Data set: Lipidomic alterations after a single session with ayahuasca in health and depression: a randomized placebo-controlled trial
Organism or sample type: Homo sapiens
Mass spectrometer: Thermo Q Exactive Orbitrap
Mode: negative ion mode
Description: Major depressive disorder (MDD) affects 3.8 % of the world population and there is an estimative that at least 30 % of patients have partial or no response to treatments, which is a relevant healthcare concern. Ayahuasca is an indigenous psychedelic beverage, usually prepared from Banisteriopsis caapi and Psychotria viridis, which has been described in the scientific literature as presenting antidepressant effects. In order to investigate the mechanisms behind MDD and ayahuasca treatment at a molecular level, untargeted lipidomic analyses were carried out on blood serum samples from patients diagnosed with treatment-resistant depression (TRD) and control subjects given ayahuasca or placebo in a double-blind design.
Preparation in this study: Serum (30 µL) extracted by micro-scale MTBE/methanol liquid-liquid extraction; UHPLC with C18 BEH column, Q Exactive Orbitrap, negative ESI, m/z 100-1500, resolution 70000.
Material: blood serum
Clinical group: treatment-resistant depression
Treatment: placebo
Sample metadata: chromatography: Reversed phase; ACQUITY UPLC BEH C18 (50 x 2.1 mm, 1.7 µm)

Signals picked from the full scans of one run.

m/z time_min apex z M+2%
274.9621 3.39 8.8e4 - -
334.9698 3.39 8.4e4 - -
478.9836 3.39 8.3e4 - -
184.0102 3.39 7.6e4 - -
494.9403 3.39 7.4e4 - -
343.0369 3.41 3.6e5 - -
267.2329 3.41 3.4e5 - -
216.9173 3.41 2.0e5 - -
264.9461 3.41 2.0e5 - -
216.9888 3.41 1.8e5 - -
217.0908 3.41 1.3e5 - -
125.8999 3.41 1.2e5 - -
225.1132 3.41 8.2e4 - -
418.3255 3.41 8.2e4 - -
220.0106 3.41 7.7e4 - -
353.9293 3.41 7.2e4 - -
343.1762 3.41 7.2e4 - -
400.9982 3.42 2.7e5 - -
314.9804 3.42 2.2e5 - -
224.9928 3.42 1.5e5 - -
451.8751 3.42 1.2e5 - -
412.9503 3.42 1.2e5 - -
194.9280 3.42 1.1e5 - -
477.9862 3.42 8.5e4 - -
354.9256 3.42 7.1e4 - -
517.0037 3.43 2.2e5 - -
412.8951 3.43 1.8e5 - -
476.2777 3.43 1.1e5 - -
329.1605 3.43 9.9e4 - -
309.0318 3.43 9.1e4 - -
200.9494 3.43 7.9e4 - -
271.1188 3.43 7.4e4 - -
269.0132 3.44 2.0e5 - -
289.9085 3.44 1.6e5 - -
190.8945 3.44 1.4e5 - -
334.8966 3.46 2.9e5 - -
301.0106 3.46 1.1e5 - -
122.0248 3.46 7.6e4 - -
373.8975 3.47 2.8e5 - -
154.0621 3.47 9.2e4 - -
125.9002 3.48 1.6e5 - -
140.9720 3.48 1.2e5 - -
165.0407 3.48 8.8e4 - -
201.0768 3.49 1.1e5 - -
286.9507 3.49 7.1e4 - -
316.9124 3.50 8.9e4 - -
468.8368 3.50 8.1e4 - -
165.0557 3.50 7.2e4 - -
472.9168 3.52 9.7e4 - -
287.9114 3.53 3.5e5 - -
141.0113 3.53 2.2e5 - -
201.0163 3.53 1.4e5 - -
173.1182 3.54 1.2e5 - -
418.9543 3.54 1.1e5 - -
213.1135 3.54 8.5e4 - -
285.2073 3.54 7.1e4 - -
173.1043 3.55 2.5e5 - -
365.8886 3.55 1.5e5 - -
216.9858 3.55 9.2e4 - -
345.1555 3.57 7.5e4 - -
336.8937 3.58 1.4e5 - -
418.9129 3.58 8.1e4 - -
111.0200 3.58 8.0e4 - -
414.8730 3.59 8.3e4 - -
237.9503 3.60 1.1e5 - -
131.0825 3.60 8.2e4 - -
257.1030 3.60 8.2e4 - -
113.0608 3.61 7.5e4 - -
194.9400 3.61 7.3e4 - -
224.0232 3.63 8.3e4 - -
295.9202 3.64 2.1e5 - -
547.8627 3.64 8.9e4 - -
469.8853 3.65 2.5e5 - -
347.8781 3.65 1.1e5 - -
168.0302 3.65 8.8e4 - -
216.9851 3.65 7.4e4 - -
231.0872 3.65 7.3e4 - -
305.2486 3.68 4.1e5 1 -
146.9720 3.68 1.1e5 - -
140.9732 3.69 1.1e5 - -
217.1081 3.71 8.2e4 - -
149.0607 3.71 7.8e4 - -
364.9279 3.73 1.2e5 - -
125.9001 3.73 1.1e5 - -
494.8282 3.73 7.9e4 - -
654.8080 3.74 7.2e4 - -
141.0245 3.75 1.1e5 - -
217.0881 3.76 1.4e5 - -
125.8998 3.77 1.3e5 - -
401.2179 3.77 9.3e4 - -
188.0106 3.77 8.5e4 - -
229.1443 3.77 7.8e4 - -
332.8838 3.77 7.8e4 - -
131.0614 3.77 7.4e4 - -
214.9686 3.77 7.1e4 - -
141.0613 3.80 1.3e5 - -
111.0200 3.80 8.3e4 - -
346.8786 3.81 4.6e5 - -
385.9704 3.81 1.6e5 - -
366.8858 3.82 3.1e5 - -
216.9154 3.82 1.1e5 - -
112.0016 3.82 7.3e4 - -
470.8850 3.84 8.3e4 - -
217.0201 3.84 7.5e4 - -
146.9609 3.85 1.1e5 - -
125.0431 3.85 7.4e4 - -
201.0157 3.86 7.8e4 - -
328.9589 3.87 2.8e5 - -
188.8975 3.87 2.3e5 - -
248.0799 3.87 9.1e4 - -
141.0247 3.89 1.0e5 - -
172.1060 3.89 7.6e4 - -
141.0115 3.90 2.3e5 - -
146.9597 3.90 1.2e5 - -
145.0870 3.90 8.9e4 - -
215.1652 3.90 7.7e4 - -
314.8733 3.90 7.1e4 - -
125.9000 3.91 1.1e5 - -
209.9690 3.92 4.8e5 - -
146.9719 3.92 1.2e5 - -
470.2859 3.93 1.0e5 - -
221.0666 3.95 3.6e5 - -
299.1497 3.95 9.2e4 - -
113.0609 3.95 7.8e4 - -
357.1919 3.95 7.4e4 - -
415.2337 3.95 7.3e4 - -
142.9098 3.95 7.2e4 - -
125.9001 3.96 1.2e5 - -
146.9732 3.96 1.1e5 - -
315.2537 3.96 9.1e4 - -
184.0979 3.96 7.3e4 - -
231.0872 3.96 7.3e4 - -
419.2395 3.97 1.5e5 - -
316.9248 3.97 1.3e5 - -
429.1978 3.97 9.6e4 - -
275.0263 3.97 9.4e4 - -
279.9179 3.98 1.7e5 - -
305.2487 3.98 7.8e4 - -
123.9020 4.00 3.5e5 - -
169.0169 4.00 8.6e4 - -
303.1448 4.00 8.3e4 - -
426.8525 4.00 7.8e4 - -
216.9167 4.01 1.4e5 - -
397.2442 4.01 1.4e5 - -
495.2250 4.01 1.3e5 - -
376.8915 4.01 9.3e4 - -
393.2678 4.01 8.9e4 - -
229.0447 4.01 8.3e4 - -
654.8079 4.01 7.4e4 - -
435.8610 4.02 1.1e5 - -
259.1188 4.02 8.0e4 - -
301.0776 4.03 8.1e4 - -
209.9341 4.05 2.5e5 - -
259.1550 4.05 9.5e4 - -
572.8049 4.05 9.2e4 - -
145.0982 4.06 1.8e5 - -
241.1808 4.06 8.8e4 - -
194.9280 4.07 7.2e4 - -
141.0116 4.08 2.4e5 - -
227.0924 4.08 7.1e4 - -
216.9198 4.10 1.1e5 - -
216.9883 4.11 1.1e5 - -
125.9000 4.12 1.4e5 - -
229.1442 4.13 7.7e4 - -
550.8397 4.13 7.1e4 - -
343.1760 4.14 8.3e4 - -
331.1761 4.18 7.2e4 - -
114.9363 4.18 7.1e4 - -
146.9612 4.23 8.8e4 - -
352.9486 4.23 8.7e4 - -
255.1239 4.23 7.3e4 - -
467.3122 4.24 2.5e5 - -
141.0114 4.24 2.4e5 - -
301.1293 4.25 8.2e4 - -
327.2541 4.25 7.9e4 - -
216.9888 4.27 1.1e5 - -
125.9001 4.28 1.2e5 - -
307.9931 4.32 2.4e5 - -
223.7981 4.32 1.2e5 - -
217.0897 4.32 9.6e4 - -
221.8003 4.32 8.4e4 - -
225.1134 4.32 8.0e4 - -
378.0583 4.32 7.4e4 - -
314.8733 4.32 7.1e4 - -
125.9000 4.33 1.2e5 - -
209.0044 4.33 9.9e4 - -
358.9510 4.33 8.8e4 - -
316.9248 4.33 7.5e4 - -
380.0326 4.35 2.9e5 1 -
470.2609 4.37 1.0e5 - -
165.0408 4.37 9.3e4 - -
375.1660 4.37 7.8e4 - -
299.1498 4.38 7.6e4 - -
331.2643 4.39 2.4e5 - -
188.0353 4.39 1.2e5 - -
157.0505 4.39 1.1e5 - -
298.2468 4.39 7.6e4 - -
452.2781 4.40 1.3e5 - -
125.9001 4.40 1.2e5 - -
243.1601 4.40 8.5e4 - -
357.1918 4.40 8.2e4 - -
341.2696 4.40 7.9e4 - -
249.1496 4.40 7.5e4 - -
376.8913 4.40 7.4e4 - -
156.9514 4.40 7.2e4 - -
521.2395 4.41 1.8e5 - -
445.2555 4.41 1.8e5 - -
423.2604 4.41 1.6e5 - -
618.2981 4.41 8.7e4 - -
271.1190 4.41 7.9e4 - -
256.9580 4.41 7.5e4 - -
131.0614 4.41 7.2e4 - -
449.2760 4.43 1.4e5 - -
687.5419 4.43 9.7e4 - -
192.1394 4.43 9.3e4 - -
127.8973 4.43 7.5e4 - -
455.2140 4.44 1.6e5 - -
419.2833 4.44 1.6e5 - -
270.8985 4.44 1.3e5 - -
141.0626 4.44 1.1e5 - -
349.2361 4.44 1.0e5 - -
366.2261 4.44 9.3e4 - -
221.0666 4.45 3.3e5 - -
286.9508 4.45 7.4e4 - -
175.0975 4.46 8.9e4 - -
183.0047 4.49 8.6e4 - -
213.1135 4.51 8.3e4 - -
225.1134 4.54 8.5e4 - -
165.0192 4.55 1.4e5 - -
140.9737 4.55 8.0e4 - -
550.8398 4.56 8.9e4 - -
146.9596 4.57 1.2e5 - -
141.0113 4.59 2.5e5 - -
147.9630 4.59 1.6e5 - -
197.9631 4.60 1.7e5 - -
141.0611 4.60 1.3e5 - -
129.0194 4.60 7.9e4 - -
127.0765 4.62 7.4e4 - -
303.1451 4.62 7.3e4 - -
259.1552 4.62 7.2e4 - -
125.9001 4.64 1.1e5 - -
146.9610 4.66 1.0e5 - -
136.0166 4.66 7.2e4 - -
300.2625 4.67 7.2e4 - -
141.0119 4.68 2.5e5 - -
375.2751 4.68 1.3e5 - -
361.1870 4.70 8.0e4 - -
172.1060 4.70 7.7e4 - -
274.9621 4.70 7.3e4 - -
564.3442 4.71 2.0e5 1 -
283.1916 4.71 7.2e4 - -
140.9720 4.72 1.4e5 - -
389.1816 4.72 8.2e4 - -
216.9174 4.73 1.3e5 - -
125.9001 4.76 1.0e5 - -
131.0614 4.80 8.4e4 - -
526.3148 4.82 9.6e4 - -
333.1555 4.82 7.3e4 - -
307.2643 4.83 4.2e5 1 -
141.0244 4.83 1.2e5 - -
401.2180 4.84 9.8e4 - -
178.1237 4.84 7.3e4 - -
217.0902 4.88 1.0e5 - -
344.9989 4.88 8.3e4 - -
361.0118 4.88 7.3e4 - -
291.0077 4.88 7.3e4 - -
626.3457 4.89 1.5e5 1 -
146.9719 4.89 1.2e5 - -
614.9843 4.92 9.1e4 - -
189.0073 4.92 7.8e4 - -
490.2501 4.92 7.6e4 - -
387.2026 4.93 7.2e4 - -
547.3106 4.94 7.6e4 - -
290.9060 4.94 7.3e4 - -
216.9888 4.96 1.1e5 - -
329.1606 4.96 8.9e4 - -
125.8999 4.98 9.1e4 - -
227.1290 4.99 1.0e5 - -
206.9803 4.99 7.2e4 - -
146.9719 5.00 1.2e5 - -
415.2336 5.00 7.7e4 - -
431.2287 5.00 7.7e4 - -
146.9596 5.02 1.2e5 - -
248.0799 5.02 1.2e5 - -
141.0260 5.03 8.0e4 - -
183.0047 5.04 8.7e4 - -
229.1078 5.04 7.3e4 - -
217.0905 5.05 1.0e5 - -
472.9167 5.05 8.0e4 - -
141.0112 5.07 2.7e5 - -
381.3374 5.07 9.7e4 - -
344.9990 5.07 8.8e4 - -
125.0431 5.07 8.8e4 - -
453.2887 5.07 8.7e4 - -
230.0281 5.07 7.6e4 - -
407.2650 5.07 7.4e4 - -
219.9992 5.08 1.0e5 - -
512.8382 5.08 8.9e4 - -
113.0608 5.09 9.1e4 - -
578.3462 5.10 1.8e5 1 -
552.3309 5.10 1.5e5 1 -
217.0872 5.10 1.2e5 - -
336.9518 5.10 8.6e4 - -
142.9097 5.13 7.8e4 - -
140.9736 5.14 1.2e5 - -
178.0955 5.14 1.1e5 - -
123.0564 5.14 7.5e4 - -
141.0624 5.15 1.1e5 - -
259.1551 5.15 7.8e4 - -
217.0895 5.16 1.3e5 - -
146.9597 5.16 1.2e5 - -
435.8608 5.16 9.6e4 - -
457.9982 5.16 8.0e4 - -
453.2890 5.16 7.5e4 - -
602.3465 5.18 4.8e5 1 -
343.1760 5.18 7.7e4 - -
301.1655 5.18 7.2e4 - -
215.1652 5.20 8.3e4 - -
492.2466 5.20 7.8e4 - -
365.2462 5.21 4.6e5 1 36
681.2963 5.21 2.2e5 1 -
141.0120 5.21 2.2e5 - -
375.2752 5.21 1.7e5 - -
216.9191 5.21 1.2e5 - -
428.9149 5.21 8.4e4 - -
361.0119 5.21 8.0e4 - -
671.2679 5.23 2.5e5 1 -
218.9633 5.23 8.4e4 - -
283.1916 5.23 7.4e4 - -
698.2864 5.24 2.1e5 - -
624.2357 5.24 8.0e4 - -
229.1079 5.24 7.3e4 - -
279.9180 5.25 1.7e5 - -
572.8045 5.25 9.3e4 - -
231.0873 5.25 7.4e4 - -
548.2580 5.26 9.6e4 - -
418.9130 5.26 9.5e4 - -
142.0121 5.26 9.1e4 - -
113.0608 5.26 8.7e4 - -
295.2642 5.28 1.2e5 - -
130.9922 5.29 1.6e5 - -
146.9719 5.29 1.3e5 - -
112.0016 5.30 9.5e4 - -
255.1238 5.30 9.2e4 - -
149.0607 5.30 7.4e4 - -
205.1597 5.30 7.3e4 - -
418.9678 5.30 7.2e4 - -
375.1847 5.32 3.5e5 1 -
372.8657 5.35 8.8e4 - -
141.0122 5.36 1.9e5 - -
377.1818 5.36 8.1e4 - -
229.0445 5.36 7.7e4 - -
131.0614 5.39 8.6e4 - -
141.0113 5.40 2.6e5 - -
125.9001 5.40 1.2e5 - -
476.9847 5.40 1.1e5 - -
251.1483 5.40 8.5e4 - -
271.1189 5.41 8.9e4 - -
387.2026 5.41 8.5e4 - -
467.2862 5.42 2.1e5 - -
228.0451 5.42 2.1e5 - -
282.9712 5.42 1.4e5 - -
340.2031 5.42 1.3e5 - -
274.9622 5.42 1.0e5 - -
276.9313 5.42 9.1e4 - -
285.2072 5.42 8.9e4 - -
591.2798 5.44 3.9e5 1 47
390.3139 5.44 3.2e5 - -
538.3489 5.44 3.1e5 - -
513.3024 5.44 2.7e5 1 35
619.3000 5.44 2.6e5 - -
507.3539 5.44 2.3e5 - -
496.3133 5.44 2.0e5 - -
265.1480 5.44 1.7e5 - -
319.0337 5.44 1.4e5 - -
818.5842 5.44 1.3e5 - -
257.2395 5.44 1.3e5 - -
616.3255 5.44 1.3e5 - -
483.2626 5.44 1.2e5 - -
257.1031 5.44 1.2e5 - -
243.1601 5.44 1.1e5 - -
327.1807 5.44 1.0e5 - -
145.0870 5.44 9.9e4 - -
201.0768 5.44 9.7e4 - -
139.0071 5.44 9.4e4 - -
213.1135 5.44 9.3e4 - -
413.2200 5.44 8.8e4 - -
423.3845 5.44 8.7e4 - -
378.9851 5.44 8.6e4 - -
522.2380 5.44 8.2e4 - -
618.2987 5.45 3.3e5 - -
389.4957 5.45 2.2e5 - -
392.2654 5.45 2.1e5 - -
445.2566 5.45 1.8e5 - -
318.0367 5.45 1.5e5 - -
337.2361 5.45 1.4e5 - -
510.3286 5.45 1.3e5 - -
141.0610 5.45 1.3e5 - -
161.0455 5.45 1.2e5 - -
531.2843 5.45 1.1e5 - -
